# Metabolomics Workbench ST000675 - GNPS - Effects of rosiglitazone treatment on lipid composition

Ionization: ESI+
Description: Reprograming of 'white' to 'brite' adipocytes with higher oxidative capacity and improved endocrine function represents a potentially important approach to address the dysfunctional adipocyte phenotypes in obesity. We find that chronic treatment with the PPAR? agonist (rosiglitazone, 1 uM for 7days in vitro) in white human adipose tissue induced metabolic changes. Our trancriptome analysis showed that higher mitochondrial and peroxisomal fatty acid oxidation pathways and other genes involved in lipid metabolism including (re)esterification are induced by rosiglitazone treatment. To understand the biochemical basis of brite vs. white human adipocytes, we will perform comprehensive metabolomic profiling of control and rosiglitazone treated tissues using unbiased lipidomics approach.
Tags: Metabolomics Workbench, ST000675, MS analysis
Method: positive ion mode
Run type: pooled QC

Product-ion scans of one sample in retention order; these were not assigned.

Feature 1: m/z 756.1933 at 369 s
      m/z Abundance
===================
 184.0735      1.00
 124.9915      0.08

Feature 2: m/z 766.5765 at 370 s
      m/z Abundance
===================
 766.5675      1.00
 625.5123      0.38
 758.5714      0.20
 184.0738      0.18
 624.5064      0.05
 623.5064      0.03

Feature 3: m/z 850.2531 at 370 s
      m/z Abundance
===================
 850.2562      1.00
 355.0702      0.47
 371.1026      0.32
 445.1250      0.21
 815.2085      0.15
 429.0901      0.15
 341.0215      0.12
 281.0513      0.12
 266.9978      0.08
 503.1093      0.06

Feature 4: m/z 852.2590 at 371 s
      m/z Abundance
===================
 852.2547      1.00
 355.0715      0.22
 371.1022      0.20
 357.0705      0.16
 447.1212      0.15
 373.0981      0.14
 431.0883      0.13
 356.0772      0.12
 372.1001      0.09
 281.0533      0.09

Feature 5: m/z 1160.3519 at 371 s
      m/z Abundance
===================
 780.5521      1.00
1160.3379      0.70
 758.5764      0.70
 804.5532      0.50
 782.5743      0.42
 781.5475      0.18
 597.4918      0.13
 759.5711      0.10
 184.0728      0.07
 805.5704      0.05

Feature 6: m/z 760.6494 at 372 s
      m/z Abundance
===================
 184.0736      1.00
 185.0767      0.51
 186.0783      0.24
 125.0005      0.06
 758.1422      0.05
  86.0982      0.02

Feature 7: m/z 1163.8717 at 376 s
      m/z Abundance
===================
 784.5885      1.00
 758.5731      0.53
 785.5920      0.46
 759.5773      0.23
 184.0737      0.15
1163.8716      0.07
 786.5891      0.05
 760.5621      0.04

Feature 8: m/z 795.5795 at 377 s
      m/z Abundance
===================
 784.5876      1.00
 795.5853      0.41
 184.0732      0.21
 623.4986      0.15
 747.4999      0.15
 785.5849      0.07
 786.5825      0.04
 787.5922      0.04
 502.3252      0.03
 759.5797      0.03

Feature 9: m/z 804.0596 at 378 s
      m/z Abundance
===================
 804.0593      1.00
 504.3456      0.16
 502.3313      0.14
 785.5829      0.08
 184.0724      0.08
 763.4706      0.06
 782.5867      0.05
 784.5751      0.04
 663.9522      0.04
 782.5493      0.03

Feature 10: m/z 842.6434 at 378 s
      m/z Abundance
===================
 784.5858      1.00
 842.6327      0.29
 184.0733      0.15

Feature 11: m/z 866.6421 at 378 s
      m/z Abundance
===================
 808.5842      1.00
 866.6351      0.19
 184.0742      0.11

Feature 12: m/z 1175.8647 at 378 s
      m/z Abundance
===================
 784.5950      1.00
 785.5919      0.81
 784.5684      0.69
1175.8475      0.51
 806.5750      0.39
 758.5792      0.24
 786.6029      0.23
 184.0718      0.22
 808.5950      0.20
 786.5706      0.15

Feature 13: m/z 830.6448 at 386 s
      m/z Abundance
===================
 772.5879      1.00
 771.4955      0.61
 647.5048      0.55
 184.0741      0.14
 743.5873      0.08
 625.5274      0.05
 146.9837      0.02

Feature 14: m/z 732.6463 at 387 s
      m/z Abundance
===================
 184.0742      1.00
 185.0776      0.26
 714.6029      0.06
 125.0010      0.04

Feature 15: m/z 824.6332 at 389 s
      m/z Abundance
===================
 766.5763      1.00
 184.0746      0.72
 185.0769      0.14
 186.0786      0.05
 765.5247      0.03

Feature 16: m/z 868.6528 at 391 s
      m/z Abundance
===================
 810.6027      1.00
 868.6531      0.17
 184.0741      0.12

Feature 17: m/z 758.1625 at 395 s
      m/z Abundance
===================
 184.0737      1.00
 125.0009      0.03
 739.6185      0.03

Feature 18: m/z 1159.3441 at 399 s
      m/z Abundance
===================
1159.3506      1.00
 760.5864      0.33
 834.5917      0.29
 760.5610      0.11
 786.6189      0.09
 808.5773      0.07
 770.5786      0.07
 782.5724      0.06
 184.0691      0.05
 761.6031      0.05

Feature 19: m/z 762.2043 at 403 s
      m/z Abundance
===================
 762.2037      1.00
 184.0740      0.69
 355.0739      0.29
 357.0688      0.28
 371.1030      0.27
 373.0984      0.25
 356.0760      0.16
 372.0966      0.15
 185.0752      0.11
 447.1171      0.08

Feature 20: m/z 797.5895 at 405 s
      m/z Abundance
===================
 786.6014      1.00
 184.0743      0.55
 749.5254      0.17
 625.5129      0.14
 787.5975      0.11
 185.0774      0.07
 603.5307      0.06
 502.3451      0.04
 788.6306      0.03
 790.6146      0.03

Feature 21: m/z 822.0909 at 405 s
      m/z Abundance
===================
 184.0737      1.00
 810.6074      0.45
 185.0723      0.13
 650.5143      0.11
 811.5946      0.10
 811.6145      0.09
 810.6379      0.06
 124.9953      0.04
  86.1025      0.04
 185.0828      0.03

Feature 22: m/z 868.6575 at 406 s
      m/z Abundance
===================
 810.6000      1.00
 868.6557      0.16
 184.0741      0.13

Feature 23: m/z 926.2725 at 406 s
      m/z Abundance
===================
 926.2780      1.00
 810.6184      0.21
 429.0927      0.20
 355.0708      0.15
 371.1071      0.11
 373.1077      0.08
 357.0646      0.08
 431.0799      0.06
 356.0587      0.06
 283.0526      0.06

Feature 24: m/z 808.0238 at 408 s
      m/z Abundance
===================
 786.6046      1.00
 787.6043      0.96
 184.0745      0.54
 788.6046      0.19
 625.5256      0.06
 789.6185      0.05
 749.5099      0.04
 124.9992      0.03
 749.5427      0.03
 185.0772      0.02

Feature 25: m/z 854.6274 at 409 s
      m/z Abundance
===================
 854.6299      1.00
 796.6129      0.25
 184.0722      0.20
 794.5831      0.06
 794.6186      0.05
 798.5986      0.03
 796.6603      0.02
 669.5718      0.01
 125.0049      0.01
 808.5651      0.01

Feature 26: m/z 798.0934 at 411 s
      m/z Abundance
===================
 184.0735      1.00
 786.6035      0.79
 787.6060      0.61
 798.0874      0.24
 749.5092      0.15
 185.0762      0.14
 625.5190      0.08
 626.5227      0.07
 750.5065      0.07
 603.5367      0.05

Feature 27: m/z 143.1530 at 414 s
      m/z Abundance
===================
 143.1559      1.00
  59.0641      0.16
 101.1089      0.15
 102.0938      0.14
  84.0844      0.06
  60.0513      0.05
  60.0465      0.03
  85.0682      0.01

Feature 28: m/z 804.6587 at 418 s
      m/z Abundance
===================
 746.6092      1.00
 184.0742      0.21
 663.5566      0.03

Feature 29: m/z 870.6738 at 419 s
      m/z Abundance
===================
 812.6196      1.00
 870.6691      0.20
 184.0738      0.11

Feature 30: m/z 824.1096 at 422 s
      m/z Abundance
===================
 184.0736      1.00
 185.0762      0.13
 765.6068      0.13
 813.6277      0.04
 124.9994      0.04
 824.1163      0.03
 821.9726      0.03

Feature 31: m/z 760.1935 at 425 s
      m/z Abundance
===================
 184.0737      1.00
 125.0004      0.03
 741.6318      0.03

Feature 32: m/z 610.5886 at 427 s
      m/z Abundance
===================
 610.5920      1.00
 575.4967      0.49
  59.0644      0.15
 534.5278      0.07
 312.2646      0.06
 593.4970      0.06
 313.2657      0.05
 338.2740      0.05
 337.2744      0.04
 311.2603      0.03

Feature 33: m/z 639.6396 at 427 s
      m/z Abundance
===================
 639.6465      1.00
 622.3114      0.37
 534.5292      0.35
  88.1133      0.33
 264.2701      0.18
 566.2484      0.09
 510.1914      0.09
 622.3353      0.06
 622.4242      0.06
 552.5384      0.06

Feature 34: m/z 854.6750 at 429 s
      m/z Abundance
===================
 796.6249      1.00
 854.6762      0.19
 184.0742      0.13
 794.6270      0.03

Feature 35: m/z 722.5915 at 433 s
      m/z Abundance
===================
 581.5433      1.00
 580.5403      0.14
 579.5345      0.11

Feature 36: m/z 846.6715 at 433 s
      m/z Abundance
===================
 788.6203      1.00
 184.0742      0.23

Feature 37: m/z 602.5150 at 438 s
      m/z Abundance
===================
 602.5223      1.00
  88.1140      0.48
 584.5694      0.15
 584.5478      0.03
 509.2246      0.03

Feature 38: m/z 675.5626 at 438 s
      m/z Abundance
===================
 675.5643      1.00
  59.0636      0.23

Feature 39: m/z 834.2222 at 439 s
      m/z Abundance
===================
 834.2215      1.00
 371.1016      0.28
 355.0705      0.26
 445.1204      0.14
 429.0895      0.11
 774.5789      0.10
 650.5892      0.07
 281.0550      0.06
 341.0194      0.06
 266.9981      0.04

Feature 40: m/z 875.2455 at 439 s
      m/z Abundance
===================
 184.0765      1.00
 816.6428      0.71
  59.0610      0.14
 185.0787      0.05

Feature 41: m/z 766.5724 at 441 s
      m/z Abundance
===================
 766.5707      1.00
 361.2783      0.12
 389.3073      0.10
 625.5577      0.08
 581.5355      0.08
 406.3124      0.08
 580.5328      0.04
 184.0753      0.03
 378.2914      0.02
 579.5292      0.02

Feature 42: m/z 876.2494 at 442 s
      m/z Abundance
===================
 794.6085      1.00
  59.0694      0.89
 184.0699      0.66
 184.0814      0.48
 185.0766      0.12

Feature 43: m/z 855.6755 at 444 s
      m/z Abundance
===================
 855.6746      1.00
 795.6392      0.67
 736.5624      0.12
 612.5691      0.04
 184.0751      0.04
 797.6368      0.04
 770.6115      0.04
 672.6144      0.04
 793.5233      0.02
 792.5222      0.02

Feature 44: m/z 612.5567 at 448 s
      m/z Abundance
===================
 612.5483      1.00
 577.5111      0.60
 312.2615      0.26
 340.2929      0.26
 311.2605      0.20
 341.2959      0.18
 595.5205      0.18
 369.3492      0.15
 357.0684      0.15
 356.0728      0.14

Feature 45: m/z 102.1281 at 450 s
      m/z Abundance
===================
 102.1300      1.00
  60.0484      0.71
  60.0842      0.16
  58.0678      0.11
  74.1003      0.06
  72.0835      0.02
  61.0660      0.02

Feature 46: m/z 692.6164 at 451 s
      m/z Abundance
===================
 100.1134      1.00
 595.2421      0.46
 319.2008      0.29
 293.1725      0.18
 320.1955      0.15
 675.4779      0.14
 619.4055      0.13
 632.4660      0.09
  83.0892      0.06
 321.1960      0.06

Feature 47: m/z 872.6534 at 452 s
      m/z Abundance
===================
 872.6448      1.00
 814.6942      0.18
 813.5741      0.10
 184.0746      0.08
 813.6100      0.02
 812.5720      0.02
 812.6324      0.02
 689.6057      0.01
 685.4423      0.01
 869.8611      0.01

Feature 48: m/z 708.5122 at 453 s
      m/z Abundance
===================
 708.5090      1.00
 663.4550      0.60
 607.3895      0.32
 551.3287      0.23
 495.2661      0.15
 439.2081      0.03
 667.2385      0.03

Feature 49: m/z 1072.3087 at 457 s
      m/z Abundance
===================
1072.3113      1.00
 355.0715      0.19
 371.1032      0.18
 445.1216      0.14
 429.0901      0.13
1037.2722      0.12
 503.1096      0.07
 281.0518      0.06
 341.0196      0.05
 519.1398      0.02

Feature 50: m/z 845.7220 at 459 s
      m/z Abundance
===================
 787.6711      1.00
 184.0732      0.19
 845.7190      0.18

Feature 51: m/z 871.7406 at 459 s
      m/z Abundance
===================
 813.6863      1.00
 184.0737      0.19
 871.7401      0.12
 811.6633      0.03

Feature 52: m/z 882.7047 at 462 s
      m/z Abundance
===================
 824.6597      1.00
 882.6921      0.48
 184.0729      0.13
 822.6337      0.03

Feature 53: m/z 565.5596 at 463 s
      m/z Abundance
===================
 310.3096      1.00
 282.2768      0.85
 309.3268      0.41
 281.2958      0.26
 299.3088      0.24
 327.3442      0.20
 548.3846      0.17
 299.3237      0.07
 548.3945      0.07
 327.3358      0.05

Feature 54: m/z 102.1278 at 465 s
      m/z Abundance
===================
 102.1300      1.00
  60.0481      0.64
  60.0845      0.14
  74.0987      0.09
  58.0694      0.09
  84.0828      0.02
  72.0844      0.02
  57.0760      0.02

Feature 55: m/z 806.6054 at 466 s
      m/z Abundance
===================
 806.6017      1.00
 361.2719      0.10
 665.5870      0.10
 387.2906      0.10
 446.3376      0.08
 420.3251      0.06
 184.0725      0.04
 747.5073      0.02
 510.3123      0.02
 494.3587      0.01

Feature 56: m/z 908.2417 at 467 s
      m/z Abundance
===================
 908.2376      1.00
 355.0708      0.24
 371.1032      0.23
 445.1204      0.17
 429.0868      0.12
 341.0172      0.09
 281.0511      0.08
 266.9994      0.03
 223.0643      0.03
 519.1255      0.03

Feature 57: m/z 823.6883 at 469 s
      m/z Abundance
===================
 764.5937      1.00
 640.6013      0.49

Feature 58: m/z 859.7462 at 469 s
      m/z Abundance
===================
 801.6838      1.00
 184.0736      0.18
 859.7361      0.17

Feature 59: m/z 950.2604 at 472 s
      m/z Abundance
===================
 950.2607      1.00
 892.6859      0.17
  59.0622      0.09
 845.6584      0.08

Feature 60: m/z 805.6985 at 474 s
      m/z Abundance
===================
 805.6927      1.00
 184.0758      0.13
 185.0785      0.06
 186.0783      0.06
 746.4863      0.02
 187.0799      0.02
 801.6785      0.02
 622.4883      0.01
 143.1540      0.01
 770.6361      0.01
